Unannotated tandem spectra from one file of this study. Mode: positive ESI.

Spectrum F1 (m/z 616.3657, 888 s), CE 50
114.0663 100

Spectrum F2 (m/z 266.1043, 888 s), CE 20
182.0498 16
191.0706 100
199.0645 2
217.0751 1
225.0436 1
225.0801 1
243.0542 6
243.0907 8
248.0968 5
261.0653 1
261.1012 5
266.1073 32

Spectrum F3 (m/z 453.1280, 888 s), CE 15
60.0277 1
259.0964 1
277.0476 3
277.0737 1
277.1082 3
277.1425 2
277.1781 1
299.7327 1
317.3617 1
319.1059 3
435.1192 2
435.1653 1
453.1277 100

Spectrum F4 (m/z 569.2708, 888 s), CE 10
393.2383 3
569.2704 100

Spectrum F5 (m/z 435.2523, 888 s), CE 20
60.0799 2
85.0276 2
130.0853 1
144.1011 3
153.1265 1
255.1586 14
256.1620 1
259.0573 1
259.0942 2
260.1274 1
314.2320 1
348.2199 1
435.2521 100

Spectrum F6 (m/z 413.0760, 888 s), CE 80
56.9649 100
91.0542 5
105.0698 4
175.0430 4
181.0171 6
183.0327 4
191.0380 12
193.0537 15
199.0279 21
209.0486 15
211.0640 10
217.0384 5
219.0330 5
237.0434 7

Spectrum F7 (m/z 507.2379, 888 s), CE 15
285.1336 2
507.2376 100

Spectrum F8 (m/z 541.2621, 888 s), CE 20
540.2708 1
541.2619 100

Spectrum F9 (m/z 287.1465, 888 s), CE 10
263.9080 1
287.1465 100

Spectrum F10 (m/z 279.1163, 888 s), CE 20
89.0600 21
138.0326 38
147.0378 19
149.0234 25
160.0456 93
182.0587 100
204.0718 80
226.0849 19
233.0701 12
235.0903 8
251.0807 8
256.0576 4
257.1035 10
279.1170 28

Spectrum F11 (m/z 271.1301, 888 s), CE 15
249.1170 2
271.1301 100

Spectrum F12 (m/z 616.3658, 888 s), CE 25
89.0597 2
114.0663 100
133.0860 2

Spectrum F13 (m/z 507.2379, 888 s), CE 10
507.2378 100

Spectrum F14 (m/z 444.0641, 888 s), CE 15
103.0387 4
235.1179 4
279.1442 2
323.0807 15
323.1698 5
341.0911 83
351.2016 9
359.1019 17
364.1081 4
381.2128 9
403.0374 14
421.0480 100
421.1377 1
439.0586 52

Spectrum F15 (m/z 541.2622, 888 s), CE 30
541.2620 100

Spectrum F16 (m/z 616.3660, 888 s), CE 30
89.0599 2
114.0664 100
133.0859 1

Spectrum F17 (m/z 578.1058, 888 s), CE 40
106.0653 5
134.0476 4
135.0555 65
136.0759 3
181.0068 10
204.0633 6
205.0711 12
220.0583 3
222.0738 70
268.0251 18
311.0879 2
338.1113 44
402.0731 100

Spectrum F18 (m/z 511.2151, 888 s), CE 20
511.2147 100

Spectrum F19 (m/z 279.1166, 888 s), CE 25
89.0600 13
138.0326 100
147.0380 28
149.0236 29
160.0458 89
182.0589 68
204.0720 31
205.0160 10
226.0850 4
233.0699 9
249.0423 9
256.0580 6
261.0918 3
275.0578 3

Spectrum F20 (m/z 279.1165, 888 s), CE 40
89.0599 6
116.9635 8
125.0248 9
138.0326 100
147.0379 29
149.0235 24
160.0458 21
160.9898 10
179.0003 18
182.0588 7
205.0160 43
231.0317 9
249.0421 24
275.0580 4

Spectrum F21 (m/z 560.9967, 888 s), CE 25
55.0525 2
72.0791 45
86.0948 57
87.0981 3
175.1175 2
185.1635 100
186.1671 10
213.1585 31
214.1620 3
272.1652 3
328.1857 3
486.3028 10
487.3063 2
543.3248 11

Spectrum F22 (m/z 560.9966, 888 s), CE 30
55.0523 3
70.0632 4
72.0789 69
73.0823 2
86.0946 89
87.0980 4
175.1174 8
185.1633 100
186.1668 9
213.1583 20
244.0914 3
259.1387 3
486.3028 9
543.3246 10

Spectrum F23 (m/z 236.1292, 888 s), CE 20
69.0700 3
91.0545 4
100.0761 100
115.0756 3
118.0865 3
139.0518 4
171.9448 7
190.0474 4
208.0580 4
211.0647 4
213.0060 3
213.0435 3
219.0692 3
236.1284 4

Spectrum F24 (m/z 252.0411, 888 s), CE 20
155.9751 7
163.9881 20
179.9831 6
181.9986 27
197.0374 8
200.9193 6
205.9987 10
208.0144 71
228.9126 20
228.9244 13
229.0753 8
250.0250 11
250.0405 16
252.0408 100

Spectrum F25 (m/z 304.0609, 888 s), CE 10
244.0290 5
244.1544 3
260.0706 5
262.0389 38
263.0229 4
263.0711 6
278.0815 5
280.0495 30
281.0331 9
281.0824 30
281.1065 4
286.1091 3
299.0914 2
304.0607 100

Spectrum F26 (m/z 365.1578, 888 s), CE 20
189.0897 1
365.1578 100

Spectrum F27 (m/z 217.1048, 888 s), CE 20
217.1050 100

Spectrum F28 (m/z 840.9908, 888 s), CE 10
840.9902 100

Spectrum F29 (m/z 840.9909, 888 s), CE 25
70.0603 1
175.1148 2
185.1606 1
259.1361 1
543.3227 1
677.4002 6
677.9016 4
678.4035 1
840.9903 100

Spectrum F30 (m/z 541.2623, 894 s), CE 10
541.2620 100

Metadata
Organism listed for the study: Homo sapiens
Study: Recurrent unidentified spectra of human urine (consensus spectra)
